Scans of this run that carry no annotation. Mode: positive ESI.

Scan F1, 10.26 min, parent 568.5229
568.522;100 302.225;66 303.226;12 151.075;10 189.092;6 343.262;6 175.076;5 566.500;4 163.073;4 165.094;4

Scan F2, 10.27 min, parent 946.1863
307.263;100 944.683;62 308.267;22 946.189;17 263.238;11 133.087;11 309.276;8 245.227;7 177.113;4 89.061;4

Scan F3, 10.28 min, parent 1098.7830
307.263;100 308.267;26 1098.770;20 133.086;13 263.237;7 177.112;7 309.272;5 245.227;5 89.060;4 1096.803;3

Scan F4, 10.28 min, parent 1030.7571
307.264;100 308.267;23 133.086;15 263.236;8 177.112;8 309.276;7 245.226;5 89.061;5 239.149;3 283.176;3

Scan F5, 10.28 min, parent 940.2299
307.264;100 308.267;23 263.237;12 133.087;9 245.227;8 309.276;7 89.061;4 177.113;4 195.124;3 264.241;2

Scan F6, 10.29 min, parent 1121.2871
307.264;100 1121.285;30 308.267;24 133.086;14 177.112;7 263.236;7 309.273;5 89.062;5 245.226;4 1118.802;4

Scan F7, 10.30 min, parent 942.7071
307.263;100 308.266;22 263.237;12 133.086;10 309.276;8 245.227;7 177.113;4 89.061;3 195.123;3 95.086;2

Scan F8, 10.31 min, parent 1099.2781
307.263;100 1099.272;27 308.266;23 133.087;13 263.237;7 177.112;6 309.276;6 1096.797;5 89.061;4 245.226;4

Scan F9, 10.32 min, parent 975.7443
307.264;100 308.267;23 133.087;16 263.237;11 177.113;8 309.277;7 245.226;7 239.149;6 195.124;5 89.061;4

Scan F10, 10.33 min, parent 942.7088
307.263;100 308.267;22 263.237;13 133.086;9 245.227;8 309.276;6 177.113;4 89.061;3 195.123;3 95.087;3

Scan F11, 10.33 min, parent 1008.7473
307.263;100 308.267;22 133.086;12 263.238;10 309.276;6 177.113;6 245.227;5 89.060;4 195.124;4 239.149;3

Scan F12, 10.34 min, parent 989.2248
307.263;100 989.211;24 308.267;22 133.085;12 263.237;10 309.276;7 177.113;6 245.226;5 195.124;4 351.288;4

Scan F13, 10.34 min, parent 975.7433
307.264;100 308.267;22 133.086;15 263.237;10 309.276;9 245.226;8 177.113;7 195.123;6 239.148;5 89.061;4

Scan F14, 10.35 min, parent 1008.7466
307.263;100 308.267;22 133.086;12 263.237;11 245.227;6 177.113;6 309.275;6 89.061;5 239.150;4 195.124;4

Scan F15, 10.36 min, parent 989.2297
307.264;100 308.267;23 133.086;13 263.237;9 309.276;7 245.227;6 177.112;6 89.061;4 195.123;3 283.176;3

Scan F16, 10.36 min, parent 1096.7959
307.264;100 308.267;21 133.086;12 263.238;8 177.113;7 309.275;5 245.228;4 1096.796;3 89.061;3 351.292;3

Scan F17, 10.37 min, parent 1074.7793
307.263;100 308.266;24 133.086;15 263.238;10 177.113;7 245.226;5 309.275;5 89.060;5 289.252;2 221.139;2

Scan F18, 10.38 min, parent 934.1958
307.263;100 308.267;21 263.237;12 245.226;9 133.087;8 309.277;7 177.113;4 95.087;3 351.290;3 89.061;3

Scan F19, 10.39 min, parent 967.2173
307.263;100 308.267;21 133.087;14 309.277;9 263.238;9 177.112;6 245.226;6 89.061;5 239.148;4 195.122;4

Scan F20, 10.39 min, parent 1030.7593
307.263;100 308.267;23 133.086;12 263.237;8 177.113;8 245.227;5 89.061;5 309.274;5 195.123;4 351.290;3

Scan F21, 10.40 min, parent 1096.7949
307.263;100 308.267;22 133.087;11 177.112;7 263.238;6 309.275;6 245.227;4 89.061;3 289.253;3 1096.804;2

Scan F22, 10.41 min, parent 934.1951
307.264;100 308.267;23 263.237;14 245.226;8 133.087;7 309.277;6 177.112;4 264.240;3 89.061;2 95.086;2

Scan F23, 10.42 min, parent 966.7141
307.263;100 308.267;21 133.086;13 263.237;11 309.276;9 177.112;6 245.227;6 239.149;4 89.061;4 195.123;4

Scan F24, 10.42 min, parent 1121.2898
307.264;100 1121.287;27 308.267;20 133.087;12 177.114;7 263.237;7 309.274;5 245.226;4 89.060;4 1007.651;3

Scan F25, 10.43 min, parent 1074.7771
307.263;100 308.267;23 133.087;15 177.113;7 263.237;7 245.227;5 309.275;5 89.061;5 351.290;3 1074.778;2

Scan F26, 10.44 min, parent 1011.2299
307.263;100 1011.225;50 308.267;23 133.086;14 263.237;10 245.227;7 309.275;7 177.113;6 89.061;5 195.123;4

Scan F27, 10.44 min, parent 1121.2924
307.263;100 1121.284;29 308.267;22 133.086;12 263.236;8 177.113;7 309.273;5 1007.651;4 89.061;4 1118.812;4

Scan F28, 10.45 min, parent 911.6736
307.263;100 308.267;24 133.087;14 263.238;12 309.276;8 177.113;8 245.226;7 89.061;6 195.123;4 239.149;4

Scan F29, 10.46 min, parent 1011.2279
307.264;100 1011.226;43 308.267;23 133.086;13 263.237;11 177.112;7 309.276;7 245.226;6 89.061;5 239.150;3

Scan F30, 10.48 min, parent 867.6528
307.263;100 308.267;22 263.237;15 165.091;15 133.086;11 309.276;9 245.227;8 436.453;7 831.543;6 89.061;6

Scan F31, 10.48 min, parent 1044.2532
307.264;100 308.267;19 133.087;14 263.236;8 177.113;7 309.276;6 89.061;5 245.227;4 351.290;3 195.123;3

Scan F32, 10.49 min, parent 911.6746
307.264;100 308.267;21 133.087;14 263.237;13 309.278;9 245.228;7 177.113;7 89.061;6 195.122;4 239.149;3

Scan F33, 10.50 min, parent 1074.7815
307.264;100 308.267;21 133.087;14 263.237;8 177.112;6 245.226;5 309.276;5 89.061;3 351.289;3 239.151;3

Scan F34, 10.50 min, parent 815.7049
184.073;100 307.264;70 308.266;16 133.086;8 813.896;6 185.077;5 263.237;5 815.700;4 309.276;4 245.226;4

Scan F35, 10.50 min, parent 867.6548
307.264;100 308.267;24 263.237;16 133.087;13 165.092;12 245.227;10 309.277;10 436.451;7 89.061;6 831.545;6

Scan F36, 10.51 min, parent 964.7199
307.263;100 308.267;21 133.086;13 263.238;9 309.277;7 177.113;7 245.226;5 195.123;5 239.150;4 89.061;4

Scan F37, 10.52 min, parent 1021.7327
307.264;100 308.267;24 133.087;17 263.238;9 177.113;8 89.061;7 309.278;6 245.226;6 195.123;4 239.149;4

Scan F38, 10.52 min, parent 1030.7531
307.263;100 308.267;21 133.086;16 263.237;7 177.113;6 309.276;6 89.061;5 245.225;5 195.125;3 239.149;3

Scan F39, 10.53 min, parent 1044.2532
307.263;100 308.267;22 133.086;13 263.237;8 89.061;6 177.113;6 309.276;6 245.227;6 351.289;3 239.150;3

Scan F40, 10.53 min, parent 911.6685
307.263;100 308.267;21 263.237;13 133.087;12 309.276;9 245.226;9 177.112;6 89.061;6 195.123;6 239.149;4

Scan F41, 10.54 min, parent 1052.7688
307.263;100 308.267;25 133.086;17 263.237;9 177.112;7 309.275;6 89.061;4 245.227;4 239.150;3 351.291;3

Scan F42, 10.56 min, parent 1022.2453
307.263;100 308.268;21 133.086;15 177.112;8 263.238;7 309.275;7 245.227;5 239.149;5 195.124;4 89.061;4

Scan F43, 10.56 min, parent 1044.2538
307.263;100 308.267;22 133.086;15 263.238;8 177.113;7 309.275;6 245.227;6 89.061;5 239.151;4 351.289;3

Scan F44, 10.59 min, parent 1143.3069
307.264;100 1143.300;28 308.267;22 133.086;14 263.237;8 177.112;8 309.274;5 245.226;4 89.061;4 1095.699;4

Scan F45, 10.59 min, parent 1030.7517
307.264;100 308.267;21 133.086;15 263.238;10 177.112;7 309.275;7 89.061;6 245.227;5 351.288;4 283.175;3

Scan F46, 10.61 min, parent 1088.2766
307.263;100 308.268;22 133.086;12 177.112;8 263.238;6 309.275;6 89.061;4 245.226;4 351.289;3 333.280;2

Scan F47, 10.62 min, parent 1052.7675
307.263;100 308.268;22 133.086;15 263.238;7 177.112;7 309.274;5 89.061;5 245.226;5 239.150;3 311.293;2

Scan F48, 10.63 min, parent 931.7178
307.264;100 308.267;22 263.237;14 245.226;8 309.276;6 133.086;6 177.113;3 351.291;3 264.241;2 109.102;2

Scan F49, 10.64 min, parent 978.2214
307.263;100 308.267;21 263.237;12 133.086;12 245.226;8 309.276;8 177.112;6 963.624;5 195.124;5 89.061;5

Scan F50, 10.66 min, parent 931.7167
307.263;100 308.267;21 263.237;14 245.226;9 133.087;7 309.277;6 177.112;3 264.242;2 95.087;2 123.117;2

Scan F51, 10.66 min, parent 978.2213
307.264;100 308.267;23 133.086;13 263.237;13 245.226;8 309.276;7 195.123;6 177.113;6 963.625;6 89.061;5

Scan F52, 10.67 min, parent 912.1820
307.263;100 308.267;22 263.237;15 133.086;12 245.227;10 309.277;9 177.112;5 195.123;4 89.061;4 239.149;3

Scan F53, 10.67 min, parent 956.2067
307.263;100 308.267;21 133.087;17 263.237;12 309.278;11 195.123;10 239.149;9 177.112;7 245.227;7 89.061;5

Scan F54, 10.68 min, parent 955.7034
307.263;100 308.267;21 133.087;18 263.237;11 195.123;10 239.149;8 177.113;8 309.276;8 89.061;7 245.227;6

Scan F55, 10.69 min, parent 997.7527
307.263;100 308.266;24 133.086;13 263.237;10 309.278;7 245.226;6 177.112;6 195.123;3 996.196;3 351.291;3

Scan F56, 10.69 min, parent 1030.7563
307.263;100 308.267;22 133.086;16 177.111;9 263.237;7 309.275;7 245.227;5 89.060;4 239.149;3 195.122;3

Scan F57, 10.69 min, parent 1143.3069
307.263;100 1143.297;33 308.267;23 133.087;12 177.113;7 263.236;6 89.060;4 309.273;4 245.228;4 1141.323;3

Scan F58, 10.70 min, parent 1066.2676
307.264;100 308.267;22 133.086;12 263.235;6 177.113;6 309.275;5 245.226;4 89.061;4 351.289;4

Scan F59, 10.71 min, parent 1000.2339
307.263;100 308.266;22 133.086;11 263.238;10 309.276;6 177.113;6 245.226;5 289.254;3 89.061;3 239.149;3

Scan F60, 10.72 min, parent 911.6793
307.263;100 308.267;23 263.237;15 133.086;12 245.227;10 309.276;8 177.113;5 195.123;4 89.061;4 239.149;4

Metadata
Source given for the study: food metagenome
Instrument: maXis
This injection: material: beverage; food category: beverage_nonalcoholic; setting: liquid; method: C18 reverse phase UHPLC, ESI positive, Bruker maXis impact HD; extract: ethanol-water (9:1)
Study: GFOP - Food - Beverage - Data set 1
